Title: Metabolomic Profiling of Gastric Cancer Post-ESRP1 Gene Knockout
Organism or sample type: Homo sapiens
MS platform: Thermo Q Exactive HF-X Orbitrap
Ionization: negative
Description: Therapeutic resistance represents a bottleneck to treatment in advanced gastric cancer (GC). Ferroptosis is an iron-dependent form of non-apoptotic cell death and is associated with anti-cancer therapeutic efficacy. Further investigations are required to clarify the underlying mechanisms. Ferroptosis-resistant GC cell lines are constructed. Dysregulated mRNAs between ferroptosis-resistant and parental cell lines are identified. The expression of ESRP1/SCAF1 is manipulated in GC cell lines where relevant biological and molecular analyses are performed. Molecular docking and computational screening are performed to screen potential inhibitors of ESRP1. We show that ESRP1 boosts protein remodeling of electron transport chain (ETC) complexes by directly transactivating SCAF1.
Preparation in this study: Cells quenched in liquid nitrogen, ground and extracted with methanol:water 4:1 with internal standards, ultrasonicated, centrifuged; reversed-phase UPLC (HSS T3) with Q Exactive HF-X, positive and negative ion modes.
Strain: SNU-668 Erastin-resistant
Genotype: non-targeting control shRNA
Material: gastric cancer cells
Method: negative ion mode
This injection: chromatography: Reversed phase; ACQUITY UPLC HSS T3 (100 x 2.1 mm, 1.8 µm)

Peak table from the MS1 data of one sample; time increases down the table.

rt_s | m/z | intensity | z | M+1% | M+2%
1 | 288.806 | 2.9e6 | - | - | -
1 | 207.918 | 2.4e6 | - | - | -
1 | 196.894 | 2.2e6 | - | - | -
1 | 290.803 | 1.7e6 | - | - | -
1 | 191.928 | 1.0e6 | - | - | -
1 | 87.924 | 1.0e6 | - | - | -
1 | 181.903 | 4.0e5 | - | - | -
1 | 300.832 | 3.8e6 | - | - | -
1 | 134.864 | 2.9e6 | - | - | -
1 | 338.858 | 2.8e6 | - | - | -
1 | 306.868 | 2.7e6 | - | - | -
1 | 231.931 | 2.4e6 | - | - | -
1 | 335.861 | 1.6e6 | - | - | -
1 | 324.834 | 1.6e6 | - | - | -
1 | 262.858 | 1.6e6 | - | - | -
1 | 144.942 | 1.5e6 | - | - | -
1 | 105.935 | 1.4e6 | - | - | -
1 | 450.838 | 1.2e6 | - | - | -
1 | 90.932 | 9.4e5 | - | - | -
1 | 104.927 | 9.1e5 | - | - | -
1 | 194.924 | 8.5e5 | - | - | -
1 | 106.943 | 8.4e5 | - | - | -
1 | 192.932 | 8.1e5 | - | - | -
1 | 240.910 | 7.4e5 | - | - | -
1 | 119.914 | 5.8e5 | - | - | -
1 | 147.938 | 5.6e5 | - | - | -
1 | 163.928 | 4.9e5 | - | - | -
1 | 292.801 | 4.6e5 | - | - | -
1 | 100.952 | 3.7e5 | - | - | -
1 | 89.925 | 3.2e5 | - | - | -
1 | 199.886 | 1.3e6 | - | - | -
1 | 276.914 | 9.9e5 | 1 | 17 | -
1 | 440.809 | 7.6e5 | - | - | -
2 | 214.879 | 1.3e6 | - | - | -
2 | 310.766 | 8.9e5 | - | - | -
2 | 158.846 | 2.0e6 | - | - | -
2 | 191.854 | 1.1e6 | - | - | -
2 | 185.865 | 6.7e5 | - | - | -
2 | 296.743 | 5.6e5 | - | - | -
2 | 162.801 | 2.9e5 | - | - | -
2 | 284.851 | 5.9e5 | 1 | 19 | -
2 | 96.969 | 2.0e6 | - | - | -
3 | 265.851 | 4.1e5 | - | - | -
3 | 219.845 | 3.9e5 | - | - | -
3 | 215.868 | 3.6e6 | - | - | -
3 | 217.865 | 2.3e6 | - | - | -
3 | 159.859 | 1.4e6 | - | - | -
3 | 187.873 | 1.4e6 | - | - | -
3 | 125.872 | 6.7e5 | - | - | -
3 | 161.849 | 5.1e5 | - | - | -
4 | 157.862 | 2.0e6 | - | - | -
4 | 118.926 | 1.2e6 | - | - | -
4 | 203.844 | 9.2e5 | - | - | -
4 | 223.848 | 6.8e5 | 1 | 14 | 38
4 | 163.846 | 4.8e5 | - | - | -
4 | 211.830 | 4.6e5 | - | - | -
4 | 181.838 | 4.0e5 | - | - | -
4 | 127.869 | 3.8e5 | - | - | -
4 | 185.874 | 3.2e5 | - | - | -
4 | 206.839 | 3.1e5 | - | - | -
4 | 193.815 | 2.1e6 | - | - | -
4 | 177.844 | 1.1e6 | - | - | -
4 | 179.841 | 9.6e5 | - | - | -
4 | 290.853 | 4.3e5 | - | - | -
4 | 280.825 | 3.0e5 | - | - | -
5 | 203.798 | 3.7e5 | - | - | -
5 | 118.932 | 5.3e5 | - | - | -
5 | 200.805 | 4.7e5 | - | - | -
5 | 194.905 | 3.7e5 | - | - | -
5 | 212.848 | 3.6e5 | - | - | -
5 | 173.925 | 2.0e6 | - | - | -
5 | 165.894 | 1.1e6 | - | - | -
5 | 230.908 | 1.1e6 | - | - | -
5 | 100.933 | 9.9e5 | - | - | -
5 | 134.894 | 2.6e6 | - | - | -
5 | 99.925 | 1.9e6 | - | - | -
5 | 155.865 | 1.4e6 | - | - | -
5 | 158.975 | 1.3e6 | - | - | -
5 | 119.906 | 5.4e5 | - | - | -
6 | 114.933 | 3.4e6 | - | - | -
6 | 153.868 | 2.2e6 | - | - | -
6 | 220.880 | 8.8e5 | - | - | -
6 | 174.886 | 6.8e5 | - | - | -
6 | 164.897 | 3.9e5 | - | - | -
6 | 297.733 | 3.0e5 | - | - | -
6 | 216.853 | 1.7e6 | - | - | -
6 | 132.922 | 8.1e5 | - | - | -
6 | 136.891 | 8.1e5 | - | - | -
6 | 217.853 | 4.4e5 | - | - | -
6 | 163.897 | 3.3e6 | - | - | -
6 | 439.683 | 4.0e5 | - | - | -
6 | 210.851 | 3.8e5 | - | - | -
6 | 144.922 | 1.5e6 | - | - | -
6 | 208.825 | 3.4e5 | - | - | -
6 | 241.793 | 3.2e5 | - | - | -
6 | 96.968 | 1.3e6 | - | - | -
6 | 100.932 | 1.0e6 | - | - | -
6 | 222.877 | 4.7e5 | - | - | -
6 | 441.680 | 4.4e5 | - | - | -
6 | 135.894 | 3.5e5 | - | - | -
